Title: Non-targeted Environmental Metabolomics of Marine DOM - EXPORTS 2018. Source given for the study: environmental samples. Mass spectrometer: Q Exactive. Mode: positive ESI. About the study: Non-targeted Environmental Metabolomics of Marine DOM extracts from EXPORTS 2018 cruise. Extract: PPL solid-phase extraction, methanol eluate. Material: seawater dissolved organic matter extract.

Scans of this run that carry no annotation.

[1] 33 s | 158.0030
mz	abundance [%]
125.0026	100.00
106.9920	48.34
97.0077	42.48
78.9972	9.74
130.0170	3.19
158.0029	2.14
148.0179	2.04
102.0220	1.80
130.0079	1.35
120.0237	1.10
128.0193	1.02

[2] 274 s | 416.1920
mz	abundance [%]
89.0598	100.00
381.1166	93.02
381.1547	90.56
363.1445	80.75
335.1122	76.86
335.1490	64.48
363.1063	61.07
353.1227	59.92
321.0970	57.97
133.0860	56.87
317.1386	55.93
303.1230	50.39
85.0285	44.62
317.1020	43.78
345.1330	43.55
186.0300	42.05
399.1216	40.22
203.0376	38.51

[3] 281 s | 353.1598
mz	abundance [%]
353.1639	100.00
335.1514	64.93
317.1388	62.47
289.1441	58.32
335.1138	57.28
271.1327	51.52
321.1443	50.76
289.1089	47.40
215.1066	41.16
201.0908	40.99
229.1221	38.18
336.1460	38.15
173.0961	36.90
261.1135	36.56
243.1011	35.69
257.1176	35.34
307.1185	34.49
275.1287	34.27

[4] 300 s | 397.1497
mz	abundance [%]
397.1471	100.00
273.1115	43.82
379.1365	43.65
361.1262	37.35
227.1072	31.93
333.1327	31.47
315.1219	31.05
319.1182	30.74
301.1067	29.69
351.1430	28.27
365.1287	26.34
287.1270	25.81
291.1227	25.76
241.1223	25.39
173.0960	24.63
255.1017	24.23
229.1225	24.01
231.1016	23.93

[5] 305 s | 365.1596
mz	abundance [%]
365.1622	100.00
347.1506	54.13
301.1441	44.89
333.1440	41.38
329.1391	37.67
283.1330	30.52
319.1552	30.52
287.1290	28.58
241.1226	28.21
255.1375	27.15
199.1120	24.50
259.1334	23.68
245.1166	22.64
173.0964	22.08
171.1173	21.73
347.1136	21.59
269.1175	21.35
213.0911	21.26

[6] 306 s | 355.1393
mz	abundance [%]
355.1353	100.00
291.1224	21.36
337.1270	21.20
231.1017	20.14
203.1067	17.37
277.1066	17.16
311.2334	16.36
245.1180	15.33
319.1168	15.09
273.1113	15.05
259.0964	13.84
319.1530	13.34
189.0912	13.23
309.1327	13.21
217.0864	13.18
273.1471	12.46
217.1221	12.43
249.1118	12.08

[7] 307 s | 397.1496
mz	abundance [%]
397.1468	100.00
379.1352	41.41
333.1336	34.45
319.1182	32.81
287.1280	31.62
273.1125	30.83
301.1077	29.44
227.1075	27.37
361.1650	26.03
315.1229	25.20
365.1283	25.15
361.1273	24.26
351.1441	24.04
213.0917	23.34
255.1017	22.49
259.1323	21.79
245.1173	21.77
199.1119	21.51

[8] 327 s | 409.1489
mz	abundance [%]
409.1459	100.00
175.0077	30.22
127.0390	20.64
81.0337	20.44
391.1332	19.86
345.1356	16.73
327.1607	16.68
343.0504	16.63
285.1132	16.36
391.1833	16.29
313.1450	15.37
257.1174	14.80
377.1267	14.76
271.1336	14.48
373.1683	13.72
285.1493	13.70
363.1416	13.60
139.0304	13.58

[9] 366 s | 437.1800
mz	abundance [%]
419.1699	100.00
373.1676	64.22
341.1384	61.31
267.1373	54.82
299.1279	54.15
119.0858	51.37
313.1439	50.84
123.0806	50.11
185.0964	49.00
135.0805	48.44
109.0649	46.79
359.1473	46.44
401.1505	46.36
285.1122	46.07
281.1170	45.74
405.1574	45.50
255.1377	45.10
107.0856	44.94

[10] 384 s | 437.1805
mz	abundance [%]
437.1856	100.00
405.1582	16.14
313.1440	15.80
159.0804	15.42
419.1618	13.53
299.1278	13.22
171.1170	12.98
81.0700	11.91
419.2094	11.79
105.0700	11.51
123.0804	11.38
359.1496	11.28
95.0492	11.18
145.1015	11.11
109.0648	11.07
157.1015	10.89
175.0756	10.86
341.1376	10.78

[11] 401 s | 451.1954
mz	abundance [%]
433.1855	100.00
419.1238	97.71
373.1644	97.33
415.1676	81.08
95.0493	74.26
173.0959	72.88
123.0803	72.81
109.0647	69.22
281.1534	66.82
157.1009	65.94
299.1636	65.14
145.1013	63.81
105.0701	63.01
355.1541	61.21
387.1789	59.19
267.1389	58.96
229.1226	58.47
203.1068	57.02

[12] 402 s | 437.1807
mz	abundance [%]
437.1837	100.00
419.1643	16.78
93.0699	12.26
327.1597	11.61
405.1551	11.07
359.1478	10.92
313.1432	10.89
109.0649	10.57
157.1015	10.07
95.0493	9.72
271.1324	9.69
227.1075	9.42
401.2024	9.39
341.1382	9.12
241.1236	8.98
123.0805	8.86
173.0964	8.63
211.1126	8.61

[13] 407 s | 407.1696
mz	abundance [%]
407.1678	100.00
389.1549	14.05
329.1382	11.69
283.1330	10.55
343.1539	10.38
375.1416	9.94
301.1432	8.92
311.1275	8.30
389.2037	8.29
255.1378	8.02
371.1888	8.00
347.1497	7.75
361.1624	7.62
343.1909	7.45
157.1015	7.26
173.0965	6.88
161.0964	6.87
269.1174	6.85

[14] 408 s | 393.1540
mz	abundance [%]
393.1522	100.00
375.1842	13.32
329.1750	12.72
357.1697	12.67
361.1265	10.78
315.1594	10.75
375.2628	10.21
255.1378	10.19
375.1373	10.14
297.1488	10.08
315.1225	9.09
269.1537	9.01
119.0856	8.89
283.1331	8.55
157.1010	8.11
199.1112	8.11
287.1276	8.06
159.1168	7.98

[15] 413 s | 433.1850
mz	abundance [%]
433.1852	100.00
415.1725	15.47
369.1696	8.89
401.1633	7.77
173.0967	6.48
327.1609	6.24
171.1166	6.19
309.1481	6.12
255.1377	6.02
295.1328	5.90
119.0855	5.81
109.0647	5.79
253.1225	5.63
295.1691	5.54
397.1629	5.46
373.1655	5.39
135.0802	5.38
337.1426	5.35

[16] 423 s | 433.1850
mz	abundance [%]
433.1893	100.00
415.1700	12.81
401.1597	9.49
109.0649	8.18
145.1014	6.92
355.1548	6.09
107.0855	6.03
83.0494	5.80
185.0962	5.66
121.1012	5.29
369.1700	5.15
327.1592	5.15
119.0857	5.10
175.1118	5.07
309.1487	5.04
177.0911	5.03
133.1012	5.01
109.1012	4.98

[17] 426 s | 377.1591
mz	abundance [%]
377.1575	100.00
359.1857	14.54
359.1478	12.22
313.1431	10.00
331.1536	9.66
299.1640	9.58
299.1282	9.45
345.1335	8.75
285.1487	8.41
267.1380	8.07
253.1225	7.95
271.1329	7.59
341.1754	7.53
317.1382	7.35
157.1011	7.04
331.1905	7.01
281.1536	6.93
171.1170	6.88

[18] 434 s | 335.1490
mz	abundance [%]
335.1471	100.00
317.1747	32.03
271.1694	25.05
289.1797	23.72
317.1379	21.28
229.1226	19.70
257.1171	18.37
289.1436	18.07
135.1168	17.26
119.0857	16.80
299.1640	16.04
275.1279	15.61
271.1332	15.47
187.1119	15.15
215.1067	15.12
243.1381	15.05
159.1169	14.98
145.1012	14.39

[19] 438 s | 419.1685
mz	abundance [%]
419.1674	100.00
401.2000	9.74
387.1366	8.33
355.1911	6.32
383.1856	6.11
387.1894	5.99
375.1783	5.90
401.1480	5.51
341.1751	5.35
323.1642	5.09
157.1010	5.05
295.1694	4.74
373.2056	4.74
135.0806	4.61
147.0801	4.57
171.1170	4.41
359.1495	4.31
299.1282	4.30

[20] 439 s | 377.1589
mz	abundance [%]
377.1575	100.00
359.1862	15.73
359.1477	14.44
313.1797	9.78
345.1335	9.49
313.1435	9.25
331.1581	8.91
299.1646	8.75
331.1911	8.61
253.1231	8.51
271.1328	8.37
271.1676	8.34
341.1746	8.25
327.1598	8.06
317.1389	7.77
299.1281	7.31
211.1120	7.26
267.1377	7.16

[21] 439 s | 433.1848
mz	abundance [%]
433.1888	100.00
415.1682	10.53
401.1570	6.92
107.0856	5.90
119.0856	5.49
135.0805	4.95
161.0961	4.94
93.0701	4.87
199.1118	4.83
95.0858	4.58
147.0809	4.47
415.2169	4.45
341.1740	4.36
159.0809	4.34
173.0960	4.31
145.1010	4.06
95.0494	4.04
355.1540	4.01

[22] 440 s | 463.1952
mz	abundance [%]
463.2010	100.00
445.1765	11.30
109.0650	11.23
119.0856	11.05
123.0806	9.36
161.0963	8.96
107.0856	8.75
431.1700	8.62
183.1165	7.31
135.0802	7.16
163.0756	7.02
385.1635	6.93
95.0856	6.79
321.1481	6.76
133.1013	6.74
81.0700	6.62
239.1438	6.37
149.0962	6.32

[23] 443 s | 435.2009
mz	abundance [%]
435.2045	100.00
417.1934	24.94
119.0856	14.64
123.0804	13.09
403.1830	13.06
357.1708	12.87
403.1358	10.72
339.1591	10.64
371.1850	10.63
109.0647	10.55
121.0648	10.28
121.1011	10.20
173.0959	10.12
283.1323	10.08
189.0910	9.95
83.0493	9.89
81.0701	9.77
107.0855	9.40

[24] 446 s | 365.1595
mz	abundance [%]
365.1573	100.00
347.1856	17.52
287.1279	14.54
329.1747	12.88
287.1641	11.91
347.1483	11.50
245.1171	11.46
333.1334	11.38
301.1797	11.24
319.1539	11.01
241.1230	10.78
171.1165	10.68
199.1118	10.22
305.1385	10.14
259.1335	9.89
273.1115	9.66
255.1387	9.19
173.0961	8.92

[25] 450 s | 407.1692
mz	abundance [%]
407.1674	100.00
375.1425	12.15
371.1851	11.35
389.2009	10.86
311.1646	10.68
343.1909	10.60
283.1330	10.24
329.1696	10.01
329.1380	9.77
119.0853	9.43
389.1512	8.89
107.0857	8.80
269.1194	8.79
297.1481	8.75
255.1381	8.44
269.1527	8.29
173.0962	7.81
157.1014	7.46

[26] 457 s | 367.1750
mz	abundance [%]
367.1731	100.00
289.1433	36.04
229.1221	29.96
335.1511	29.03
317.1386	25.32
349.1638	24.49
243.1389	24.21
215.1069	23.97
257.1175	23.46
271.1331	23.45
303.1594	22.79
350.1675	22.64
187.1123	21.89
201.1270	20.80
109.0650	20.58
349.1957	20.28
275.1287	20.08
159.1169	19.69

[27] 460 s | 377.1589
mz	abundance [%]
377.1573	100.00
359.1859	18.69
299.1646	14.06
341.1751	10.90
313.1798	10.22
345.1336	10.21
359.1474	10.00
157.1015	9.16
327.1599	9.01
299.1279	8.57
331.1906	8.40
173.0964	8.17
271.1329	8.06
239.1437	8.05
313.1432	8.04
257.1544	8.01
253.1228	7.98
267.1382	7.93

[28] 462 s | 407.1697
mz	abundance [%]
407.1673	100.00
389.2007	12.77
375.1422	11.11
329.1747	9.72
371.1855	8.76
241.1227	8.68
125.1075	8.47
283.1330	7.65
329.1381	7.65
283.1642	7.62
157.1014	7.57
389.1495	7.43
343.1910	7.39
171.1169	7.38
311.1638	7.31
301.1435	6.72
199.1119	6.68
159.1172	6.68

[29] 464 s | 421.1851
mz	abundance [%]
421.1833	100.00
403.1700	11.03
297.1485	9.06
389.1556	8.86
109.0652	8.78
403.2133	8.23
107.0858	8.19
343.1570	8.15
315.1587	8.13
157.1009	7.86
255.1383	7.37
135.0805	7.35
343.1860	7.29
123.0803	6.98
183.1164	6.90
173.0959	6.89
119.0861	6.75
325.1452	6.60

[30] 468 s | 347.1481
mz	abundance [%]
347.1467	100.00
329.1749	20.54
283.1693	16.15
301.1798	14.44
269.1537	14.34
311.1646	11.87
227.1074	10.85
241.1221	10.28
287.1643	9.78
315.1600	8.64
255.1380	8.58
199.1116	8.28
287.1288	8.25
315.1224	8.16
241.1586	8.03
329.1383	7.84
173.0965	7.74
157.1010	7.72

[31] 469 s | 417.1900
mz	abundance [%]
401.2000	100.00
107.0856	71.19
387.1858	68.26
355.1927	61.91
123.0807	58.94
157.1008	55.47
387.1354	52.64
373.2032	51.12
401.1564	50.88
145.1013	49.85
341.1739	47.63
239.1434	45.21
295.1693	44.70
135.0802	43.82
225.1275	42.82
253.1227	42.16
323.1639	42.14
109.0647	42.11

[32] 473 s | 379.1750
mz	abundance [%]
379.1728	100.00
301.1434	17.91
361.1631	16.93
347.1486	16.46
301.1799	14.58
241.1222	13.90
255.1377	13.02
273.1487	12.46
361.2036	12.19
259.1327	11.61
199.1116	11.43
213.1272	11.33
287.1279	11.27
283.1357	11.26
227.1068	11.04
283.1663	10.96
269.1516	10.47
319.1537	10.43

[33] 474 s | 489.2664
mz	abundance [%]
489.2726	100.00
457.1851	6.88
123.0418	5.44
95.0491	5.15
107.0854	4.54
119.0857	4.41
135.0801	4.11
145.1012	3.92
133.1011	3.67
81.0701	3.67
161.0959	3.52
149.0961	3.50
177.0912	3.35
165.0906	3.21
123.0803	3.20
201.0902	3.17
173.0962	3.12
109.0649	3.10

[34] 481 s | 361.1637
mz	abundance [%]
361.1626	100.00
315.1589	9.82
283.1329	9.02
343.1910	7.84
301.1440	7.11
297.1483	6.95
343.1531	6.50
255.1383	6.49
329.1394	5.39
171.1168	5.33
297.1850	5.22
241.1224	5.18
315.1960	5.10
119.0856	5.03
329.1797	5.00
265.1220	4.99
195.1170	4.91
145.1014	4.77

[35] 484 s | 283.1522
mz	abundance [%]
283.1527	100.00
191.1068	55.13
205.1225	47.73
223.1309	40.26
163.1119	38.06
251.1280	37.28
99.0441	34.59
233.1179	33.96
123.0808	32.76
135.0807	32.74
177.0913	32.01
191.0706	31.40
187.1118	28.27
209.0794	27.95
109.1013	27.49
163.0753	27.05
149.0965	26.83
145.1012	26.27

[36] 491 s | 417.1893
mz	abundance [%]
401.1967	100.00
173.0961	55.18
387.1398	55.03
107.0858	54.88
159.1174	53.91
97.0649	51.42
171.1170	50.88
95.0857	50.54
123.0422	49.51
95.0492	48.32
161.0962	46.70
157.1011	45.90
375.1773	44.78
121.1014	43.92
133.1011	43.92
359.1848	42.97
125.0598	42.90
355.1908	42.70

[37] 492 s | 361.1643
mz	abundance [%]
361.1624	100.00
343.1534	12.16
283.1692	12.07
343.1913	11.64
315.1591	9.70
301.1436	9.55
329.1373	9.26
283.1331	8.90
255.1385	8.67
213.1271	8.11
297.1485	7.48
269.1537	7.32
171.1170	7.29
241.1218	6.92
297.1849	6.90
255.1743	6.82
227.1436	6.60
107.0854	6.59

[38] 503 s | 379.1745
mz	abundance [%]
379.1730	100.00
347.1486	13.72
361.1635	12.12
301.1433	11.86
283.1691	9.85
171.1171	9.17
241.1236	9.01
157.1010	8.95
361.2007	8.91
319.1538	8.90
301.1799	8.31
159.1169	8.12
175.1119	8.07
287.1272	7.87
227.1066	7.87
315.1584	7.71
217.1224	7.57
329.1747	7.51

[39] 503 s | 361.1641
mz	abundance [%]
361.1624	100.00
343.1911	14.22
343.1531	14.16
283.1328	12.19
329.1377	11.11
255.1393	11.08
241.1214	10.33
315.1588	10.30
269.1525	10.22
301.1433	9.92
119.0856	9.47
329.1750	8.91
173.0953	8.54
283.1685	7.71
301.1796	7.57
315.1964	7.48
227.1436	7.31
171.1167	7.14

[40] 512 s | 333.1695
mz	abundance [%]
333.1678	100.00
315.1585	32.45
315.1955	24.16
255.1382	23.06
273.1484	20.21
287.1639	18.40
213.1274	18.33
301.1433	17.26
159.1168	15.84
157.1010	15.73
269.1536	15.33
227.1434	15.04
171.1170	14.62
185.1327	14.22
199.1119	13.96
145.1011	13.89
273.1141	13.11
241.1221	12.82

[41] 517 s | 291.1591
mz	abundance [%]
291.1575	100.00
231.1366	14.77
231.0999	14.45
273.1484	14.22
273.1846	13.40
245.1538	12.32
171.1170	11.36
157.1012	11.27
217.1226	10.52
111.0441	10.49
185.1323	9.75
189.0907	8.56
159.1168	8.44
185.0964	8.28
203.1437	8.28
203.1065	8.03
259.1319	7.94
133.1013	7.81

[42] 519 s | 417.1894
mz	abundance [%]
401.1902	100.00
137.0583	79.64
109.0647	79.30
387.1369	78.61
123.0418	75.98
105.0698	75.10
373.2000	72.66
161.0960	71.63
387.1806	70.56
107.0857	69.29
133.1012	68.21
123.0804	67.58
121.1012	67.04
145.1010	65.87
341.1748	65.43
295.1693	62.06
95.0856	61.91
119.0854	61.28

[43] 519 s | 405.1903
mz	abundance [%]
405.1882	100.00
387.2227	10.77
373.1643	10.51
345.1699	8.53
327.1590	8.45
281.1538	8.36
119.0855	7.35
295.1692	7.01
157.1012	6.70
109.0648	6.29
187.1115	6.12
299.1644	6.11
387.1781	6.00
285.1483	5.62
161.0963	5.49
173.0959	5.36
99.0439	5.28
139.0752	5.26

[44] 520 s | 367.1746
mz	abundance [%]
367.1796	100.00
237.1092	34.45
123.0415	34.42
173.0960	34.18
215.1069	33.47
109.0648	31.69
289.1428	31.15
159.1172	30.79
187.1116	30.79
229.1218	30.71
335.1487	30.69
93.0699	29.66
161.0963	28.76
107.0856	28.10
119.0855	27.66
235.1308	26.81
191.1079	26.17
123.0804	26.07

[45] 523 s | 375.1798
mz	abundance [%]
375.1782	100.00
357.1685	11.33
269.1536	8.91
297.1487	8.80
343.1535	8.78
255.1381	8.39
357.2074	8.03
325.1438	7.95
315.1588	7.42
237.1277	7.00
119.0856	6.75
171.1161	6.45
97.0649	5.83
145.1013	5.62
191.1060	5.61
329.1745	5.57
133.1009	5.56
279.1377	5.55

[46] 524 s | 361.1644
mz	abundance [%]
361.1621	100.00
259.0901	18.69
343.1907	17.41
329.1753	13.35
283.1663	13.28
105.0335	12.21
329.1373	12.12
283.1331	11.76
301.1432	10.69
91.0393	10.67
191.0703	10.63
255.1384	9.92
171.1166	9.66
315.1957	9.41
343.1530	9.32
301.1794	9.05
333.1284	8.96
135.0799	8.73

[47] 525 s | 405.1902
mz	abundance [%]
405.1882	100.00
373.1627	10.46
387.1753	7.72
327.1585	6.57
387.2173	6.26
119.0857	5.59
157.1012	5.57
93.0699	5.46
109.0649	5.36
107.0856	5.35
161.0964	5.33
135.0804	5.32
345.1687	5.08
197.1326	5.01
369.2073	5.00
145.1012	5.00
191.0699	4.98
123.0805	4.96

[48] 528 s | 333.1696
mz	abundance [%]
333.1678	100.00
301.1436	30.81
315.1956	28.69
159.1169	26.64
315.1589	23.60
273.1489	22.68
287.2003	21.75
316.1986	20.15
255.1382	19.26
227.1433	18.33
213.1275	17.44
287.1641	17.40
145.1012	17.24
171.1168	16.37
119.0858	15.81
95.0856	15.48
157.1018	15.06
199.1124	14.84

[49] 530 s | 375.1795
mz	abundance [%]
375.1779	100.00
357.1690	10.52
343.1537	9.78
297.1484	8.88
315.1589	8.15
325.1440	7.60
269.1537	7.16
107.0856	6.96
357.2067	6.53
97.0648	6.37
255.1369	6.29
145.1011	6.17
283.1691	5.72
95.0854	5.71
133.1013	5.59
109.0646	5.57
329.1745	5.44
203.1059	5.34

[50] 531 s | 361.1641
mz	abundance [%]
361.1624	100.00
343.1906	17.54
283.1690	13.95
329.1376	11.73
283.1332	11.36
269.1539	11.16
119.0857	11.00
315.1958	10.99
329.1756	10.57
227.1068	10.05
301.1435	9.66
241.1236	9.25
173.0960	8.92
297.1848	8.61
301.1802	8.48
107.0859	8.35
171.1162	8.15
343.1536	8.07

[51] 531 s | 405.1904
mz	abundance [%]
405.1883	100.00
373.1627	9.16
95.0856	8.95
387.1732	8.11
107.0855	7.84
267.1379	6.75
121.1012	6.55
239.1432	6.42
119.0858	6.16
123.0805	6.16
211.1118	6.05
299.1649	5.83
387.2177	5.69
97.0650	5.68
327.1590	5.58
109.0650	5.51
135.0804	5.35
281.1540	5.23

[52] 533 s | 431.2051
mz	abundance [%]
431.2111	100.00
109.0650	10.13
119.0855	10.02
123.0420	9.60
209.0787	9.03
145.1012	8.01
123.0804	8.00
399.1797	7.96
107.0855	7.59
105.0699	7.30
157.1015	6.95
159.0805	6.85
413.2342	6.81
413.1930	6.76
135.0801	6.64
385.2015	6.61
177.0911	6.58
251.1428	6.53

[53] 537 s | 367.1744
mz	abundance [%]
367.1761	100.00
237.1092	16.11
123.0419	12.90
229.1224	12.22
123.0806	11.55
257.1532	10.69
107.0858	10.64
135.0805	9.88
289.1433	9.68
137.0581	8.78
349.2008	8.49
109.1012	8.42
271.1685	8.39
109.0651	8.28
187.1113	8.22
95.0854	8.20
159.1169	8.19
293.1364	8.08

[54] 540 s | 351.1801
mz	abundance [%]
351.1783	100.00
293.1364	48.10
273.1484	34.94
319.1541	28.17
291.1590	25.29
333.1691	23.56
333.2068	21.57
213.1279	20.67
217.1231	20.46
171.1164	20.04
241.1219	19.97
199.1129	19.67
123.0806	18.96
231.1367	18.90
95.0857	18.75
301.1434	17.75
259.1328	17.26
133.1010	17.08

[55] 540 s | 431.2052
mz	abundance [%]
123.0420	100.00
399.1837	89.52
137.0579	84.56
209.0786	74.14
413.1944	73.52
107.0857	67.56
135.0804	64.83
121.0649	59.53
173.0962	57.58
119.0856	57.41
161.0960	56.33
95.0857	55.55
163.0755	54.77
121.1011	54.63
357.0683	54.63
93.0699	54.32
353.1733	53.62
197.0780	53.32

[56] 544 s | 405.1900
mz	abundance [%]
405.1880	100.00
373.1627	11.72
387.1750	9.04
387.2225	8.40
95.0854	7.51
327.1581	7.48
109.0647	7.42
119.0857	7.40
123.0805	7.34
161.0961	6.84
145.1011	6.75
83.0495	6.56
121.1012	6.49
135.0805	6.45
157.1013	6.39
107.0856	6.29
189.0908	5.97
187.1115	5.91

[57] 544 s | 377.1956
mz	abundance [%]
377.1938	100.00
345.1708	27.59
299.1639	25.29
359.1838	22.78
327.1590	21.69
253.1599	18.07
317.1755	16.97
157.1012	15.66
281.1539	15.17
135.0806	15.01
133.1012	14.87
239.1433	14.60
107.0855	13.95
203.1057	13.93
313.1798	13.72
105.0700	13.51
267.1370	13.43
145.1011	13.23

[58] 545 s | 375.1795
mz	abundance [%]
375.1778	100.00
343.1541	9.61
357.1680	7.90
297.1483	7.89
255.1387	7.04
357.2072	6.46
283.1338	6.16
315.1562	6.02
269.1535	5.72
145.1013	5.66
209.1327	5.49
107.0855	5.43
119.0855	5.36
283.1693	5.03
109.0649	5.00
199.1117	4.93
97.0649	4.91
329.1732	4.80

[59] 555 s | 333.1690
mz	abundance [%]
333.1674	100.00
301.1435	6.65
315.1960	6.09
255.1381	5.93
273.1486	5.57
213.1276	5.11
315.1590	4.64
171.1168	4.38
241.1228	3.89
185.1322	3.72
145.1014	3.69
199.1121	3.62
227.1436	3.60
259.1336	3.59
287.1642	3.35
287.2003	3.21
95.0860	3.13
227.1075	3.13

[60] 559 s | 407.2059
mz	abundance [%]
375.1802	100.00
329.1744	97.12
297.1489	90.05
123.0804	83.85
95.0856	80.41
133.1012	79.91
269.1538	79.54
135.0803	79.29
171.1170	75.91
145.1012	73.97
147.0807	73.72
121.1012	69.40
109.0647	69.09
159.1167	64.58
189.0905	64.52
151.0754	64.21
109.1013	63.52
157.1011	63.30

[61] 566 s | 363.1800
mz	abundance [%]
363.1777	100.00
345.2064	18.26
285.1484	17.86
303.1589	16.10
243.1387	15.50
331.1541	14.66
145.1014	14.14
313.1434	13.44
313.1799	13.31
225.1276	13.26
90.9766	12.81
99.0440	12.56
331.1900	12.43
119.0855	12.30
97.0650	11.93
271.1335	11.90
107.0857	11.83
133.1012	11.56

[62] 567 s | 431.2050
mz	abundance [%]
431.2071	100.00
123.0417	11.13
119.0860	7.95
90.9770	7.78
133.1016	7.63
399.1816	7.39
109.0652	7.30
95.0494	7.09
121.1017	7.09
135.0809	7.09
97.0650	6.90
107.0858	6.89
123.0809	6.52
137.0587	6.50
121.0651	6.29
105.0702	6.27
147.0809	5.98
149.0970	5.92

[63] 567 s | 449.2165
mz	abundance [%]
449.2231	100.00
417.1899	23.13
109.0649	17.36
95.0855	15.83
119.0856	15.05
97.0648	13.05
107.0856	12.96
145.1012	12.96
159.1167	12.30
123.0805	12.02
81.0701	11.88
121.1011	11.65
131.0856	11.51
161.0961	10.73
187.1121	10.22
95.0489	10.07
147.1162	9.96
157.1008	9.59

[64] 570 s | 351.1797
mz	abundance [%]
351.1778	100.00
205.1224	46.92
293.1361	45.26
123.0805	30.93
107.0855	26.98
273.1485	26.03
319.1540	23.40
159.1170	23.22
113.0596	23.03
259.1330	22.88
231.1377	20.63
213.1274	20.17
187.1119	20.12
223.1330	20.09
145.1014	19.09
119.0856	18.59
121.1011	18.55
109.0649	18.40

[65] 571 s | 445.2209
mz	abundance [%]
123.0805	100.00
121.1012	90.27
109.0649	86.80
123.0420	84.78
95.0492	82.32
107.0856	82.13
109.1013	81.60
93.0701	79.19
173.0960	77.60
133.1015	75.14
171.1169	72.74
97.0650	71.19
149.0958	68.06
83.0492	64.98
135.0805	64.98
427.2108	63.78
157.1013	63.58
413.1981	62.14

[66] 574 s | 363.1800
mz	abundance [%]
363.1769	100.00
331.1534	21.36
90.9767	17.58
303.1589	16.52
285.1849	16.11
285.1489	16.04
331.1906	15.68
271.1329	15.09
243.1384	14.74
95.0857	14.70
345.2058	14.09
109.0646	14.05
257.1532	13.02
157.1011	12.86
277.1425	12.32
313.1805	12.26
159.1172	12.05
121.1008	11.84

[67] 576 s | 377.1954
mz	abundance [%]
377.1929	100.00
345.1689	24.05
299.1646	15.23
359.1865	13.84
327.1608	13.42
239.1430	12.77
109.0649	12.61
123.0807	12.59
133.1006	12.46
285.1489	12.04
267.1381	11.76
257.1544	11.60
317.1739	11.26
97.0649	11.22
201.1271	10.44
341.1754	10.42
109.1012	10.35
149.0961	10.03

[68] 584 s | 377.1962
mz	abundance [%]
377.1911	100.00
136.1202	28.10
135.1170	25.94
345.1692	21.67
109.1011	21.63
151.0967	20.97
95.0854	19.97
121.1011	19.47
107.0854	19.23
285.1482	18.33
317.1750	17.68
109.0652	16.96
135.0803	15.51
97.0650	15.21
119.0856	15.17
157.1011	14.90
123.0804	14.36
299.1640	14.22

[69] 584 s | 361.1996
mz	abundance [%]
361.1986	100.00
329.1748	11.58
269.1535	7.57
343.1903	7.43
283.1693	6.35
301.1804	5.90
133.1014	4.75
95.0856	4.69
311.1629	4.68
227.1068	4.61
107.0856	4.52
123.0807	4.50
157.1011	4.48
329.1370	4.27
121.1012	4.15
241.1227	4.07
119.0857	4.02
93.0700	3.96

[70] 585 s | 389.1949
mz	abundance [%]
389.1931	100.00
357.1694	11.77
123.0808	7.32
95.0856	7.17
119.0853	7.11
97.0649	7.10
237.1089	7.06
297.1490	7.04
329.1747	6.40
371.2223	6.17
109.0647	5.92
107.0854	5.65
357.2068	5.60
157.1011	5.51
371.1837	5.42
269.1541	5.30
173.1327	5.29
145.1010	5.28

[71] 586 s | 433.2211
mz	abundance [%]
119.0855	100.00
107.0857	95.14
95.0858	84.49
171.1167	77.34
123.0802	76.77
135.0802	69.26
401.1947	67.73
121.1012	66.51
97.0647	64.47
109.0649	61.94
93.0700	55.00
99.0442	53.86
115.0755	50.93
133.1013	49.89
109.1014	49.79
95.0491	49.18
81.0700	45.39
211.1115	44.96

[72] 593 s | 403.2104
mz	abundance [%]
403.2090	100.00
371.1849	13.17
97.0649	9.00
123.0804	8.91
107.0856	8.15
145.1010	7.70
123.0420	7.50
385.1983	7.44
109.0649	7.28
95.0855	6.51
171.1170	6.51
93.0699	6.42
119.0855	6.40
325.1794	6.40
81.0701	6.31
109.1013	6.29
311.1641	6.01
161.0960	5.97

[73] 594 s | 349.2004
mz	abundance [%]
349.1953	100.00
317.1751	24.58
155.1069	15.22
257.1549	14.98
109.0650	14.39
119.0854	14.39
289.1791	14.31
107.0858	12.49
109.1013	11.95
271.1695	11.91
95.0857	11.66
163.1119	11.61
285.1486	11.29
289.1431	11.18
331.1906	10.99
123.0804	10.80
97.0649	10.70
93.0701	10.42

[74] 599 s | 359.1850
mz	abundance [%]
359.1830	100.00
327.1591	15.61
341.2100	11.83
299.1640	10.98
341.1740	10.22
267.1375	9.25
121.1014	9.09
123.0418	8.73
133.1013	8.31
239.1430	7.41
225.1279	7.39
107.0856	7.31
123.0804	7.31
309.1486	6.85
285.1483	6.79
81.0700	6.74
281.1535	6.65
253.1223	6.59

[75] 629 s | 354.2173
mz	abundance [%]
318.2405	100.00
354.2174	30.15
192.0995	12.42
178.1203	9.08
